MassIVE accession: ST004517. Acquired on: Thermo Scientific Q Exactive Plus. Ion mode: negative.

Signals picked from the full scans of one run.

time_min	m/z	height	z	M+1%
12.00	539.3062	1.4e5	1	28
12.00	367.2136	1.1e5	-	-
12.00	481.2822	1.0e5	-	-
12.00	517.3182	9.5e4	-	-
12.00	639.3051	8.8e4	1	34
12.00	513.2906	9.1e5	1	30
12.00	405.2657	6.3e5	1	26
12.00	551.2703	4.0e5	1	27
12.00	481.3183	3.6e5	1	29
12.00	461.2921	3.5e5	1	28
12.00	535.2751	3.1e5	1	37
12.00	475.2692	2.5e5	1	32
12.00	531.3011	2.1e5	1	32
12.00	441.2870	2.1e5	-	-
12.00	315.1824	1.5e5	1	22
12.00	728.3685	1.4e5	1	47
12.00	484.3028	1.2e5	-	-
12.00	470.2766	9.7e4	-	-
12.00	331.2500	9.3e4	-	-
12.00	541.3219	8.5e4	-	-
12.02	511.2751	6.3e5	1	34
12.02	619.2795	4.9e5	1	38
12.02	447.1355	3.0e5	1	22
12.02	329.2343	2.9e5	1	21
12.02	545.3153	1.8e5	1	32
12.02	168.9872	9.4e4	-	-
12.03	425.2016	4.2e5	1	25
12.03	393.2659	2.5e5	-	-
12.05	368.1911	5.8e5	1	21
12.05	342.1145	4.4e5	-	-
12.05	239.0604	3.8e5	-	-
12.05	483.2552	3.5e5	1	29
12.05	378.2872	1.7e5	-	-
12.05	300.2553	1.6e5	-	-
12.05	298.1457	1.3e5	-	-
12.05	607.2958	9.3e4	-	-
12.05	525.2542	8.8e4	-	-
12.06	334.2609	3.7e5	-	-
12.06	551.3059	2.4e5	1	35
12.06	255.1610	2.2e5	-	-
12.07	449.2921	3.6e5	1	26
12.07	499.3112	3.6e5	-	-
12.07	449.3280	2.2e5	1	27
12.08	465.3231	4.6e5	1	32
12.08	243.1608	3.7e5	-	-
12.08	343.1048	1.7e5	-	-
12.08	591.3201	1.3e5	-	-
12.10	522.3447	5.6e5	-	-
12.10	542.2919	5.0e5	1	54
12.10	551.3224	1.9e5	1	34
12.10	185.9501	1.3e5	-	-
12.10	258.9166	1.1e5	-	-
12.10	535.3294	9.0e4	1	42
12.10	509.2593	2.7e5	1	30
12.10	315.0646	8.6e4	-	-
12.12	227.1296	8.2e5	1	12
12.12	397.2061	3.2e5	1	24
12.12	543.3493	3.2e5	1	31
12.12	300.2011	2.5e5	1	21
12.12	383.0722	1.7e5	-	-
12.12	448.1566	1.4e5	-	-
12.12	529.3399	1.2e5	1	29
12.12	213.1503	9.4e4	-	-
12.12	353.2345	9.1e4	1	27
12.13	437.2920	8.6e5	1	26
12.13	565.2854	8.3e5	1	33
12.13	619.2789	3.4e5	1	37
12.13	424.1811	1.8e5	-	-
12.14	497.3501	4.6e5	1	34
12.14	451.2174	3.1e5	1	25
12.14	427.1808	2.1e5	1	26
12.14	529.2607	1.9e5	-	-
12.14	253.1454	1.5e5	-	-
12.14	513.2543	9.8e4	1	34
12.15	463.3078	8.7e5	1	30
12.15	223.1347	2.0e5	-	-
12.16	335.1876	1.2e5	1	23
12.16	537.2907	9.9e4	1	34
12.16	413.2557	9.8e4	-	-
12.16	429.0840	8.3e4	-	-
12.16	368.1910	2.0e5	1	20
12.16	259.1923	2.0e5	-	-
12.16	391.1808	1.9e5	-	-
12.16	390.2871	1.5e5	-	-
12.16	553.3402	8.4e4	-	-
12.18	393.2294	3.8e5	1	27
12.18	695.2212	1.1e5	-	-
12.18	391.2137	1.0e5	1	23
12.18	521.2958	1.0e5	1	33
12.18	469.2278	8.6e4	-	-
12.19	422.3137	3.1e5	-	-
12.19	491.3031	2.3e5	-	-
12.19	533.3120	1.2e5	1	34
12.19	651.1947	1.1e5	-	-
12.19	397.2606	1.0e5	-	-
12.20	497.2960	8.3e5	1	30
12.20	670.3628	1.6e5	1	53
12.20	520.3291	1.3e5	-	-
12.20	497.1160	3.3e5	1	36
12.20	448.1569	1.2e5	1	36
12.20	607.1690	1.0e5	-	-
12.21	311.1876	9.5e5	1	16
12.21	379.0774	9.2e5	1	14
12.21	442.0733	2.5e5	-	-
12.21	464.0939	2.0e5	-	-
12.21	451.3078	1.5e5	1	23
12.21	536.3610	1.2e5	-	-
12.23	353.0841	8.1e5	1	12
12.23	313.0729	4.8e5	1	18
12.23	593.1319	3.2e5	1	32
12.23	475.2693	2.5e5	1	33
12.23	187.1346	2.0e5	-	-
12.23	492.2980	1.5e5	-	-
12.24	449.3287	8.6e5	1	32
12.24	521.2207	1.9e5	1	26
12.24	479.3030	1.8e5	1	30
12.24	553.3220	1.7e5	1	31
12.24	197.8086	1.3e5	-	-
12.24	378.2875	1.0e5	-	-
12.25	377.2346	2.0e5	1	18
12.25	195.8115	9.5e4	-	-
12.26	405.2658	3.2e5	1	24
12.26	326.2169	1.1e5	-	-
12.27	451.2716	4.4e5	1	26
12.27	417.0544	1.5e5	-	-
12.28	637.1578	6.4e5	1	34
12.28	443.0997	1.8e5	-	-
12.30	371.0782	9.2e5	1	21
12.30	499.3113	8.0e5	1	32
12.30	360.2766	6.5e5	-	-
12.30	257.1767	2.1e5	-	-
12.30	619.2789	1.6e5	1	35
12.31	465.3057	7.3e5	-	-
12.31	315.2548	2.5e5	-	-
12.31	521.3500	1.9e5	-	-
12.31	431.1721	1.5e5	-	-
12.31	515.2692	8.7e4	-	-
12.32	391.2860	4.8e5	-	-
12.32	536.3608	2.9e5	1	27
12.32	529.2853	2.9e5	1	28
12.32	537.3267	2.5e5	1	32
12.32	514.3397	1.7e5	1	35
12.32	571.2960	1.6e5	1	39
12.32	459.2745	1.4e5	-	-
12.32	663.3416	1.2e5	1	52
12.32	269.1767	1.1e5	-	-
12.33	449.3283	8.6e5	1	33
12.33	727.1899	4.6e5	1	41
12.33	539.3607	2.9e5	-	-
12.33	511.3111	2.4e5	1	27
12.33	353.0840	2.2e5	-	-
12.33	429.3708	1.9e5	-	-
12.33	551.3061	1.8e5	1	30
12.33	417.2658	1.6e5	-	-
12.33	450.2621	1.3e5	-	-
12.33	509.2952	1.3e5	-	-
12.33	1045.7252	1.1e5	1	63
12.33	136.8636	9.3e4	-	-
12.34	483.2978	3.0e5	-	-
12.34	589.3051	1.9e5	1	34
12.34	537.3451	1.8e5	1	37
12.34	555.3555	9.8e4	-	-
12.35	571.0873	2.9e5	-	-
12.35	469.3187	2.3e5	1	32
12.35	649.0303	1.3e5	-	-
12.37	407.2815	7.2e5	1	25
12.37	466.3090	2.4e5	-	-
12.37	467.2485	1.8e5	1	21
12.37	700.3340	1.5e5	1	44
12.37	583.2941	1.3e5	-	-
12.37	447.2765	1.2e5	-	-
12.37	565.2859	1.1e5	-	-
12.37	518.3049	9.2e4	-	-
12.37	683.3049	9.0e4	-	-
12.37	615.3179	9.1e5	1	39
12.37	678.3520	7.7e5	1	37
12.37	435.2764	3.7e5	1	27
12.37	477.3233	3.3e5	1	29
12.37	629.3136	2.9e5	1	35
12.37	439.2713	2.6e5	1	27
12.37	693.2620	2.6e5	1	36
12.37	423.2764	2.1e5	1	28
12.37	678.3136	2.0e5	1	57
12.37	1109.6692	1.3e5	-	-
12.39	313.2394	4.0e5	-	-
12.39	597.3580	2.8e5	-	-
12.39	187.9424	2.0e5	-	-
12.39	617.3327	1.2e5	-	-
12.39	1107.6560	1.1e5	1	58
12.39	540.3642	9.8e4	-	-
12.40	391.2864	9.2e5	1	31
12.40	231.9323	8.4e5	-	-
12.40	1185.4825	7.1e5	1	68
12.40	379.0771	5.1e5	-	-
12.40	447.0846	3.3e5	-	-
12.40	637.1578	2.9e5	-	-
12.40	661.1186	2.1e5	-	-
12.40	378.1932	2.0e5	-	-
12.40	442.0730	1.6e5	-	-
12.40	464.0938	1.6e5	-	-
